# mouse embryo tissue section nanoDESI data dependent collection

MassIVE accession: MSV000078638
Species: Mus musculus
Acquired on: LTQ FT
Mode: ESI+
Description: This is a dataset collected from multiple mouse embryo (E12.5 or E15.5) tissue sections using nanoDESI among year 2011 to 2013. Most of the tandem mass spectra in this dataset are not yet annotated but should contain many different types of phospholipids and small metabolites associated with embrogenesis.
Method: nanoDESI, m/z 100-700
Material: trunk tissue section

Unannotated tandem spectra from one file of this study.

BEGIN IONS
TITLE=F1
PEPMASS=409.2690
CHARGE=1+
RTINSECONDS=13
391.191 64
390.104 100
377.282 97
351.228 12
350.224 12
349.085 38
348.049 13
347.225 11
332.867 13
306.281 21
298.092 20
297.028 42
296.096 51
281.223 12
END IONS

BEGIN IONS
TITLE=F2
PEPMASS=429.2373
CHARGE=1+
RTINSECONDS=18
371.123 28
370.109 50
369.242 100
355.039 29
354.042 44
339.391 14
317.964 18
317.158 24
314.087 14
313.049 26
296.983 20
295.944 21
281.036 19
202.020 25
END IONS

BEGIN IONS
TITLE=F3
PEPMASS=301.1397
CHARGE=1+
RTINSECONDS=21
283.089 42
272.098 46
269.163 24
257.178 25
255.122 35
245.012 100
242.914 34
240.151 77
231.151 47
212.079 39
192.010 29
185.968 27
170.028 61
154.086 60
END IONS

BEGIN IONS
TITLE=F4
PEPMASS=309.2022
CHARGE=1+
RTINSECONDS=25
291.200 16
290.271 22
272.182 8
250.958 21
239.201 13
221.178 100
193.077 15
192.025 46
191.091 12
188.224 10
180.097 10
176.095 19
162.139 41
111.083 19
END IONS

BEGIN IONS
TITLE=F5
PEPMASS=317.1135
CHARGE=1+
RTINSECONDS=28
299.211 4
274.223 9
258.910 7
257.971 2
257.175 4
228.074 18
204.047 2
201.974 8
191.150 2
185.855 20
171.096 2
169.957 100
169.154 4
164.078 3
END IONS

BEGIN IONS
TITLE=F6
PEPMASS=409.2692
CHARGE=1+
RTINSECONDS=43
392.293 11
391.194 19
390.142 26
377.204 100
376.300 11
365.055 22
351.188 26
350.066 23
349.271 23
347.302 14
340.257 7
306.273 6
297.084 11
169.017 7
END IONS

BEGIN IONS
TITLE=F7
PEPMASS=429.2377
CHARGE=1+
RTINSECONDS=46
412.278 21
411.338 57
410.267 17
397.264 39
396.319 41
371.159 40
370.305 44
369.275 100
339.276 19
317.140 82
316.179 20
301.215 30
267.185 34
227.172 25
END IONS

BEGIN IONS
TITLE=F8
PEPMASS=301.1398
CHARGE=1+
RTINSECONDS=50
283.143 15
272.102 38
271.168 26
269.185 33
255.161 23
245.006 95
242.968 42
241.099 11
240.112 100
226.122 13
225.092 9
212.043 24
171.062 10
170.039 15
END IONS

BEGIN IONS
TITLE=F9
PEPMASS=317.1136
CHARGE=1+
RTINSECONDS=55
299.131 17
298.280 22
288.138 6
287.186 12
285.956 6
285.273 3
274.166 99
273.137 6
259.134 6
256.192 12
255.187 29
170.009 100
END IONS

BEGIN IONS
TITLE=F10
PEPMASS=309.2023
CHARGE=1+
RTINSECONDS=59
292.191 8
291.217 33
290.266 17
278.187 21
277.201 77
276.135 9
272.241 9
265.232 11
250.998 13
249.038 8
235.134 8
221.110 100
188.154 10
111.091 22
END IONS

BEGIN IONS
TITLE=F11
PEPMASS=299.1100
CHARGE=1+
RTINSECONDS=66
281.224 5
272.023 7
271.050 100
268.168 9
267.145 9
266.143 6
240.098 8
239.022 16
227.090 6
225.097 17
212.097 5
211.008 64
186.178 14
155.044 7
END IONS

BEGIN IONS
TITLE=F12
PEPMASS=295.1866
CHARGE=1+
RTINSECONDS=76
278.081 12
277.080 43
276.126 9
264.155 24
263.092 30
262.193 15
236.917 24
236.119 14
235.141 13
221.188 8
183.074 100
170.006 17
169.113 11
104.108 9
END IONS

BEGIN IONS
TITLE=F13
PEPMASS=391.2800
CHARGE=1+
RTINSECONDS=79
374.090 39
373.227 68
361.213 22
360.322 100
359.247 50
358.375 16
346.088 12
333.002 14
332.265 24
331.094 20
315.000 13
278.999 27
205.047 16
149.027 61
END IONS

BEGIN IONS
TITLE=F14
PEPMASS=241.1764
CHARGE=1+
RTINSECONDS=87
223.107 18
222.127 3
210.158 6
209.046 100
208.097 21
205.179 6
194.028 5
182.980 3
181.085 23
180.082 21
177.137 6
172.913 13
166.101 3
138.043 3
END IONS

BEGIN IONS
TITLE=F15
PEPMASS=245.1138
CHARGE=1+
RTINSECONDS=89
229.913 15
227.116 91
226.086 100
215.139 53
213.160 51
212.174 37
187.045 9
184.935 26
183.155 20
177.002 13
176.086 23
167.123 31
134.055 18
101.006 10
END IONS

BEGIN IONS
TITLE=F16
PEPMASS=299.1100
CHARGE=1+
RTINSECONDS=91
272.112 13
271.009 100
268.165 9
267.220 6
266.133 11
240.124 6
239.072 21
227.080 7
224.995 24
212.061 7
211.026 77
186.209 16
158.206 9
155.067 7
END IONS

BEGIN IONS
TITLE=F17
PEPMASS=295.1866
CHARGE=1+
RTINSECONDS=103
278.181 13
277.070 47
268.048 4
264.182 13
263.157 48
262.086 9
252.184 6
236.983 18
236.160 22
235.191 15
234.290 5
209.189 5
182.987 100
170.127 7
END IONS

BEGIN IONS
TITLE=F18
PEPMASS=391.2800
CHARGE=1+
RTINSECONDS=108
374.181 7
373.294 14
372.322 3
360.325 12
359.220 12
279.073 37
205.045 3
167.079 24
149.037 100
END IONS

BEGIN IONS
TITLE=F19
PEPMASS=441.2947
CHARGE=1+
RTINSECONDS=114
423.406 8
410.355 2
409.246 11
408.252 10
399.493 2
397.345 7
382.983 4
382.083 2
381.215 3
373.257 2
316.187 19
315.132 100
227.147 2
171.036 5
END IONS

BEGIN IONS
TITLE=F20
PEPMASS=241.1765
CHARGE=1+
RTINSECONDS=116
224.002 4
223.126 20
210.166 7
209.068 100
208.098 28
205.076 5
193.999 6
183.018 4
181.038 21
179.965 21
177.128 5
173.024 12
166.204 2
163.106 2
END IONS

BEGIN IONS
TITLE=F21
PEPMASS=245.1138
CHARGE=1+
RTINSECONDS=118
228.122 12
227.130 75
226.132 100
215.071 36
213.145 41
212.061 27
187.089 6
185.042 13
184.141 9
183.023 17
175.999 11
171.152 7
167.111 24
166.066 6
END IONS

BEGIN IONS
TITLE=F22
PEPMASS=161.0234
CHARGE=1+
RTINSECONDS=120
143.068 11
141.983 1
133.057 1
130.057 24
129.000 2
128.070 2
117.045 3
116.106 4
115.105 2
103.015 7
100.936 100
82.943 9
63.043 2
60.092 10
END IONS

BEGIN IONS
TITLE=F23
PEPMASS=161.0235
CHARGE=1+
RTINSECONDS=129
144.053 3
143.104 12
130.118 27
129.041 2
128.097 4
119.148 1
116.036 2
115.097 1
103.002 6
100.927 100
91.994 2
83.050 11
80.994 1
63.084 2
END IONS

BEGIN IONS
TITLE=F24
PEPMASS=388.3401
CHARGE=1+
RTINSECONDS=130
370.448 6
369.190 24
359.281 8
355.291 100
351.202 16
329.228 13
327.166 12
326.249 46
298.289 9
287.098 7
275.006 21
271.135 13
241.124 23
199.230 12
END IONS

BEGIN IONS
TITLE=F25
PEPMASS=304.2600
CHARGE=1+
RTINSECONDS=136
287.017 27
286.112 8
285.155 11
273.142 32
272.168 17
271.134 100
245.940 17
244.971 16
215.208 22
214.001 13
213.232 13
212.212 92
191.132 12
91.062 10
END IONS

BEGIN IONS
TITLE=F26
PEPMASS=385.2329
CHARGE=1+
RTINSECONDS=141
367.249 14
366.286 9
353.245 15
352.213 10
325.180 6
324.311 62
292.326 11
288.230 7
287.170 100
283.152 16
273.069 71
272.098 13
267.137 8
239.116 6
END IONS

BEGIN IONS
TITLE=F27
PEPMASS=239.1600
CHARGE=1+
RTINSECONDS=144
222.064 15
221.122 66
207.149 100
206.137 11
193.098 18
181.035 12
179.149 14
176.996 30
170.023 26
161.097 16
151.081 14
123.061 14
111.091 15
101.034 43
END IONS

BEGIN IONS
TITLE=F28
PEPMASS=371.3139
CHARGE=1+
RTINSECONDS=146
355.101 5
353.270 4
340.245 4
339.270 20
311.217 5
299.047 4
283.347 9
281.317 5
268.245 3
258.941 100
240.731 30
146.921 39
129.016 41
111.076 10
END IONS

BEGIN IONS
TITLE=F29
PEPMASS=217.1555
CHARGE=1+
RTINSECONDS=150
200.069 22
199.140 100
198.117 50
185.999 16
185.056 61
184.076 14
181.095 13
147.068 11
139.089 48
134.995 89
101.043 11
97.034 58
95.976 81
80.997 20
END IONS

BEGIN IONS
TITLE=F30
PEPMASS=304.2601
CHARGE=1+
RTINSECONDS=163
287.141 17
286.354 17
285.198 8
273.118 33
272.188 20
271.190 93
247.143 8
245.956 22
245.095 16
215.154 22
214.082 10
212.215 100
191.067 12
91.050 9
END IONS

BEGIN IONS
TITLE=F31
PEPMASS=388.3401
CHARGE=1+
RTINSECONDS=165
371.262 9
369.219 7
357.244 7
355.297 21
351.283 4
331.278 5
329.117 7
326.176 4
297.305 45
296.305 100
287.160 3
275.139 4
273.057 4
241.190 4
END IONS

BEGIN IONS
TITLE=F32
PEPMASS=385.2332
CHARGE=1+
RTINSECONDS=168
367.231 16
366.221 7
353.226 21
352.263 11
326.839 20
292.347 9
287.216 88
283.146 8
273.024 100
272.142 19
267.112 6
239.148 6
199.143 6
193.189 7
END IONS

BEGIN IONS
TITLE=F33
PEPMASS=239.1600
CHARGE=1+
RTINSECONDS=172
222.098 16
221.025 55
220.102 15
208.125 19
207.076 100
206.192 18
195.112 25
179.072 12
177.052 75
171.179 13
170.024 37
164.085 14
151.148 22
111.031 22
END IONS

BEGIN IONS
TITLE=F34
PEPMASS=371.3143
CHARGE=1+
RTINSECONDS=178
355.086 4
339.208 22
312.136 3
311.232 4
299.101 4
283.346 5
281.266 4
268.316 4
258.974 100
241.144 15
239.125 3
146.914 41
129.034 37
110.962 11
END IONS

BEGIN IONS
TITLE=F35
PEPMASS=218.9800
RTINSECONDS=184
204.949 6
203.126 100
201.104 52
200.227 5
187.134 19
177.141 6
174.182 3
165.002 9
163.140 41
160.995 32
159.188 10
151.040 24
145.132 95
141.046 5
END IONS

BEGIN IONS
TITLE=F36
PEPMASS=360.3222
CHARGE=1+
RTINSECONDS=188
343.215 30
342.241 23
341.267 29
329.136 66
328.250 20
327.251 82
313.308 32
299.233 28
287.111 39
269.337 19
268.277 100
257.146 37
249.038 26
185.163 30
END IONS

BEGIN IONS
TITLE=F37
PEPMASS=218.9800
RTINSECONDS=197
204.956 5
203.181 61
201.128 18
187.137 7
177.182 3
164.957 5
163.137 42
160.951 50
151.082 9
145.168 100
END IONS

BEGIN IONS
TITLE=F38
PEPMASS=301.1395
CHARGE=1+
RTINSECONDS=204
284.204 16
271.026 20
270.131 10
269.133 34
256.944 11
255.062 14
245.937 14
245.026 90
243.891 8
242.888 67
241.055 24
240.114 100
234.092 7
197.164 7
END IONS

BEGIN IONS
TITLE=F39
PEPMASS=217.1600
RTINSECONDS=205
199.051 79
198.243 32
187.050 12
186.109 18
185.120 55
184.032 15
181.085 9
173.098 16
158.974 13
139.102 27
134.963 100
97.046 52
95.998 84
80.997 23
END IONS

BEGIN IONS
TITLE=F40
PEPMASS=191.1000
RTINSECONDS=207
175.053 12
173.929 100
173.045 71
160.957 3
130.999 6
130.133 3
108.003 5
101.000 1
62.956 2
END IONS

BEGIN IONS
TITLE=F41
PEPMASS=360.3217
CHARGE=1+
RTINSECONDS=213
343.218 29
342.228 15
341.281 19
331.133 14
329.109 100
328.313 16
327.268 59
299.211 14
287.161 23
283.961 16
257.135 28
249.096 21
215.074 15
185.143 16
END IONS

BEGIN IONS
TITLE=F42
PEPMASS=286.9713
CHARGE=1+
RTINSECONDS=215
270.229 15
269.177 31
268.291 100
257.112 39
255.111 27
254.136 29
241.266 26
230.232 11
228.899 62
228.021 24
227.034 15
226.104 18
225.160 94
215.096 20
END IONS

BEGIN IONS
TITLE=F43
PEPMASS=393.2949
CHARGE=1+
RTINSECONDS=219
375.144 2
374.169 1
361.198 2
347.065 1
335.338 3
290.322 5
281.117 100
279.972 5
278.938 22
259.816 3
168.067 1
167.039 6
149.925 5
148.959 44
END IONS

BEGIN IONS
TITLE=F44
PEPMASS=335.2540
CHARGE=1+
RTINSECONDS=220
318.212 14
317.190 23
316.182 7
308.155 26
306.045 4
304.289 77
303.121 100
302.175 8
293.139 4
292.127 10
291.182 2
276.957 5
275.180 8
221.198 17
END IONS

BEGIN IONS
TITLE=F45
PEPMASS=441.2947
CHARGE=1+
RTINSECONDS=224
424.408 8
413.194 13
411.326 6
409.269 10
399.086 88
397.240 9
384.940 5
383.988 5
383.178 7
366.030 5
316.202 25
315.102 100
267.219 9
170.933 6
END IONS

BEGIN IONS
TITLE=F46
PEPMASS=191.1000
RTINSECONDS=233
175.031 19
173.974 100
172.987 100
172.105 4
160.993 5
159.033 4
158.097 3
135.080 4
130.976 9
130.096 6
118.946 4
113.104 5
108.003 8
101.090 3
END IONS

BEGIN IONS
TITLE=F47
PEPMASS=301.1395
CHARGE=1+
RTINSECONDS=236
284.173 12
273.174 8
271.130 19
269.140 35
257.009 8
255.226 11
246.164 11
244.997 91
242.909 87
241.185 22
240.161 100
225.056 10
197.128 7
171.000 7
END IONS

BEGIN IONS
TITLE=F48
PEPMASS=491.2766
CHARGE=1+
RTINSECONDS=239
474.375 11
473.314 50
472.275 12
460.267 10
459.333 48
455.319 8
447.136 12
446.360 8
433.010 100
428.311 13
413.308 90
391.172 34
321.185 10
277.142 28
END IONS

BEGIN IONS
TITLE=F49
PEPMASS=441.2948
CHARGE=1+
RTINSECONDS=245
424.304 3
423.274 4
415.257 6
413.270 17
411.293 4
410.382 4
409.325 9
399.140 97
397.152 5
383.186 4
316.183 21
315.095 100
267.161 7
171.007 6
END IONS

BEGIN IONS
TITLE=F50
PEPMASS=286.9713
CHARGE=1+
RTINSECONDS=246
269.225 26
268.321 51
257.046 42
255.112 26
254.093 11
228.829 100
228.099 20
225.135 34
185.141 7
180.092 11
END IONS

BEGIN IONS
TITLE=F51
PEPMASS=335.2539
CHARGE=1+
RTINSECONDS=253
317.091 16
308.178 17
305.182 2
304.255 40
303.217 100
302.258 7
291.273 2
277.090 5
275.100 7
221.190 8
END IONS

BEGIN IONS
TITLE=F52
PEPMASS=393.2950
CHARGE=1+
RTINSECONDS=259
375.023 2
374.019 2
361.252 2
359.107 1
335.357 2
290.322 3
281.117 100
279.976 3
278.973 18
260.858 3
260.301 6
166.927 6
149.961 5
148.999 37
END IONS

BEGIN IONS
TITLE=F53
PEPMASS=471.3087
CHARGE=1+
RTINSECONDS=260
453.330 5
452.416 3
439.311 7
438.313 4
427.323 2
413.163 11
412.382 2
395.063 2
330.220 2
268.158 4
267.054 50
228.050 7
227.056 100
191.135 3
END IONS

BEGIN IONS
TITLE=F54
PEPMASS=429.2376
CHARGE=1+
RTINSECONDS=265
413.278 51
412.274 37
411.311 61
401.198 27
399.213 35
397.253 66
371.895 24
371.261 100
353.929 48
327.196 52
317.148 64
311.277 90
301.245 49
285.142 23
END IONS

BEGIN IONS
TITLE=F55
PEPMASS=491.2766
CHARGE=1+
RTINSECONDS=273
474.364 4
473.336 100
472.437 47
461.273 13
459.329 98
458.349 33
447.253 36
433.182 4
429.318 9
428.316 28
391.175 14
321.149 21
277.144 66
END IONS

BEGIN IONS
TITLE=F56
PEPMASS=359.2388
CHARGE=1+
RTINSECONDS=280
341.204 83
340.365 36
329.183 100
328.193 27
327.163 96
326.234 25
314.256 23
313.225 18
299.227 34
298.288 23
297.239 41
269.321 46
257.195 48
185.057 29
END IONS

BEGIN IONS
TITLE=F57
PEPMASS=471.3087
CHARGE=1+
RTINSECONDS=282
454.310 2
453.295 6
439.298 10
438.287 4
427.275 3
414.325 2
413.103 14
330.235 3
329.225 3
268.164 6
267.053 52
228.129 7
227.025 100
191.090 3
END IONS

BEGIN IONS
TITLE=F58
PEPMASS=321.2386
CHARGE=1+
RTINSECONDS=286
304.278 16
303.235 100
302.317 17
290.142 14
289.165 58
288.227 63
278.189 12
277.153 24
276.269 26
275.232 16
261.178 11
233.039 27
231.146 46
228.284 15
END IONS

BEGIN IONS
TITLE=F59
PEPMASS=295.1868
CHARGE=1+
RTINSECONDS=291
279.228 19
278.156 16
277.274 16
266.135 17
265.076 10
264.136 54
263.176 60
237.124 23
236.132 25
235.092 11
221.213 13
195.111 14
184.113 9
183.021 100
END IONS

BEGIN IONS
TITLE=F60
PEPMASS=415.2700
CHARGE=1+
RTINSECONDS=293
397.220 2
396.392 2
383.181 2
370.872 1
356.668 11
303.101 14
302.091 100
301.076 47
268.185 2
227.104 2
190.087 3
189.080 5
172.059 2
170.918 5
END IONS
